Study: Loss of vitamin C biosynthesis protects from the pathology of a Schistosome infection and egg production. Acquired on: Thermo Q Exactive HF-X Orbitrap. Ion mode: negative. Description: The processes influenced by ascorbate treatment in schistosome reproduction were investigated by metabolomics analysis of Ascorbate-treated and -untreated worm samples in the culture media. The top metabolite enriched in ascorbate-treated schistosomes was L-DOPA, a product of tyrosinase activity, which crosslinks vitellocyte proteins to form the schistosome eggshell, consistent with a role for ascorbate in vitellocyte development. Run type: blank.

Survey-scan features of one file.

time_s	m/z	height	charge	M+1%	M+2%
117	225.008	2.3e5	-	-	-
117	157.989	1.7e5	-	-	-
117	78.967	1.5e5	-	-	-
117	227.104	1.5e5	-	-	-
117	156.955	1.4e5	-	-	-
117	118.051	1.3e5	-	-	-
117	91.022	1.3e5	-	-	-
117	244.906	1.2e5	-	-	-
117	199.072	1.2e5	-	-	-
117	228.932	9.7e4	-	-	-
117	377.142	9.7e4	-	-	-
117	149.024	8.3e4	-	-	-
117	200.961	6.6e4	-	-	-
117	77.878	6.3e4	-	-	-
117	200.912	4.9e4	-	-	-
118	96.977	4.5e5	-	-	-
118	134.973	3.9e5	-	-	-
118	232.979	2.8e5	-	-	-
118	165.979	2.8e5	-	-	-
118	155.037	1.7e5	-	-	-
118	141.048	1.5e5	-	-	-
118	217.003	1.4e5	-	-	-
118	276.943	1.3e5	-	-	-
118	151.061	1.1e5	-	-	-
118	210.061	9.9e4	-	-	-
118	201.077	8.6e4	-	-	-
118	152.939	7.1e4	-	-	-
118	171.078	6.8e4	-	-	-
118	244.130	6.6e4	-	-	-
118	202.072	6.2e4	-	-	-
119	142.996	1.2e5	-	-	-
119	184.938	8.9e4	-	-	-
119	87.010	8.6e4	-	-	-
120	138.987	3.6e5	-	-	-
120	292.917	9.7e4	-	-	-
120	164.035	9.3e4	-	-	-
120	137.987	7.5e4	-	-	-
122	169.017	5.4e5	-	-	-
122	130.957	1.4e5	-	-	-
122	154.064	9.6e4	-	-	-
122	74.962	9.5e4	-	-	-
122	194.937	8.6e4	-	-	-
122	178.963	6.6e4	-	-	-
123	95.980	9.0e5	-	-	-
123	136.991	3.7e5	-	-	-
123	130.087	2.5e5	-	-	-
123	203.002	1.2e5	-	-	-
123	111.937	1.0e5	-	-	-
123	137.991	9.0e4	-	-	-
123	172.929	8.0e4	-	-	-
123	239.202	5.3e4	-	-	-
124	154.967	1.4e5	-	-	-
124	283.274	1.3e5	-	-	-
124	149.001	1.1e5	-	-	-
124	352.884	1.0e5	-	-	-
125	192.958	2.9e5	-	-	-
125	255.159	1.8e5	-	-	-
125	288.058	1.7e5	-	-	-
125	141.048	1.6e5	-	-	-
125	140.986	1.6e5	-	-	-
125	336.910	1.3e5	-	-	-
125	116.911	1.3e5	-	-	-
125	309.153	1.2e5	-	-	-
125	401.234	1.2e5	-	-	-
125	124.004	7.1e4	-	-	-
125	137.035	6.9e4	-	-	-
125	253.015	6.6e4	-	-	-
125	166.094	6.0e4	-	-	-
126	156.001	6.9e5	-	-	-
126	156.998	4.7e5	-	-	-
126	237.092	4.2e5	-	-	-
126	100.946	3.3e5	-	-	-
126	122.022	3.0e5	-	-	-
126	255.309	2.3e5	-	-	-
126	310.902	1.9e5	-	-	-
126	254.907	1.7e5	-	-	-
126	272.098	1.6e5	-	-	-
126	96.985	1.5e5	-	-	-
126	233.924	1.5e5	-	-	-
126	373.203	1.5e5	-	-	-
126	373.045	1.2e5	-	-	-
126	225.088	1.1e5	-	-	-
126	248.582	8.5e4	-	-	-
126	258.987	8.4e4	-	-	-
126	173.963	8.3e4	-	-	-
126	447.064	7.5e4	-	-	-
127	98.949	1.1e6	-	-	-
127	167.020	2.6e5	-	-	-
127	77.970	1.2e5	-	-	-
127	157.994	1.2e5	-	-	-
127	255.088	1.0e5	-	-	-
127	187.061	9.3e4	-	-	-
127	241.072	7.2e4	-	-	-
128	158.989	2.3e5	-	-	-
128	255.157	2.0e5	-	-	-
128	210.914	1.4e5	-	-	-
128	176.093	1.0e5	-	-	-
128	107.050	7.6e4	-	-	-
130	248.080	2.7e5	-	-	-
130	255.225	1.9e5	-	-	-
130	94.963	1.9e5	-	-	-
130	280.983	8.8e4	-	-	-
130	72.009	6.5e4	-	-	-
131	98.956	1.9e5	-	-	-
131	333.092	1.3e5	-	-	-
131	119.037	1.3e5	-	-	-
131	346.133	1.0e5	-	-	-
131	341.206	9.7e4	-	-	-
131	121.004	6.6e4	-	-	-
132	154.087	6.5e4	-	-	-
132	140.035	6.1e4	-	-	-
132	127.002	5.8e4	-	-	-
133	225.423	1.8e5	-	-	-
133	197.155	8.9e4	-	-	-
134	94.964	3.6e5	-	-	-
134	459.327	3.5e5	-	-	-
134	292.892	2.5e5	-	-	-
134	154.966	2.0e5	-	-	-
134	140.986	1.8e5	-	-	-
134	314.928	1.7e5	-	-	-
134	299.259	1.7e5	-	-	-
134	115.921	1.6e5	-	-	-
134	141.014	1.3e5	-	-	-
134	494.352	1.3e5	-	-	-
134	105.019	1.0e5	-	-	-
134	250.145	8.1e4	-	-	-
134	206.163	5.8e4	-	-	-
135	365.267	1.0e6	1	22	-
135	340.203	9.0e5	-	-	-
135	236.105	3.8e5	-	-	-
135	352.105	2.2e5	-	-	-
135	283.257	2.1e5	-	-	-
135	83.025	1.8e5	-	-	-
135	120.038	1.6e5	-	-	-
135	242.221	7.9e4	-	-	-
135	153.030	6.8e4	-	-	-
136	353.210	3.4e5	-	-	-
136	323.257	1.1e5	-	-	-
136	337.185	9.8e4	-	-	-
136	150.002	9.3e4	-	-	-
136	156.067	8.3e4	-	-	-
136	171.054	7.3e4	-	-	-
136	339.215	7.1e4	-	-	-
138	151.903	1.4e6	-	-	-
138	162.866	7.1e5	-	-	-
138	221.801	4.1e5	-	-	-
138	120.996	3.0e5	-	-	-
138	194.989	1.5e5	-	-	-
138	218.986	1.2e5	-	-	-
138	141.938	1.1e5	-	-	-
138	71.014	6.9e4	-	-	-
139	120.035	7.8e5	-	-	-
139	141.924	4.0e5	-	-	-
139	184.913	3.6e5	-	-	-
139	327.191	1.5e5	-	-	-
139	466.320	1.5e5	-	-	-
139	325.166	1.4e5	-	-	-
139	110.025	1.4e5	-	-	-
139	155.038	1.3e5	-	-	-
139	186.911	1.3e5	-	-	-
139	109.004	1.2e5	-	-	-
139	105.019	1.0e5	-	-	-
139	227.093	8.6e4	-	-	-
139	130.992	8.4e4	-	-	-
140	106.981	1.2e6	-	-	-
140	337.236	1.1e6	1	18	-
140	293.176	9.5e5	1	23	-
140	232.925	8.5e5	-	-	-
140	79.957	7.9e5	-	-	-
140	351.221	7.8e5	-	-	-
140	379.252	7.6e5	1	26	-
140	255.237	7.2e5	-	-	-
140	240.970	4.9e5	-	-	-
140	158.912	4.6e5	-	-	-
140	160.911	4.3e5	-	-	-
140	236.096	4.2e5	-	-	-
140	88.004	4.0e5	-	-	-
140	282.252	3.5e5	-	-	-
140	156.005	3.3e5	-	-	-
140	72.993	3.2e5	-	-	-
140	96.977	3.2e5	-	-	-
140	172.991	2.5e5	-	-	-
140	244.965	2.4e5	-	-	-
140	221.155	2.1e5	-	-	-
140	323.169	1.9e5	-	-	-
140	417.210	1.9e5	-	-	-
140	283.176	1.9e5	-	-	-
140	220.147	1.8e5	-	-	-
140	90.010	1.8e5	-	-	-
140	152.002	1.7e5	-	-	-
140	271.228	1.7e5	-	-	-
140	120.923	1.6e5	-	-	-
140	183.013	1.4e5	-	-	-
140	138.941	1.4e5	-	-	-
140	180.989	1.3e5	-	-	-
140	255.241	1.2e5	-	-	-
140	218.882	1.2e5	-	-	-
140	130.944	1.2e5	-	-	-
140	182.989	1.2e5	-	-	-
140	297.280	1.1e5	-	-	-
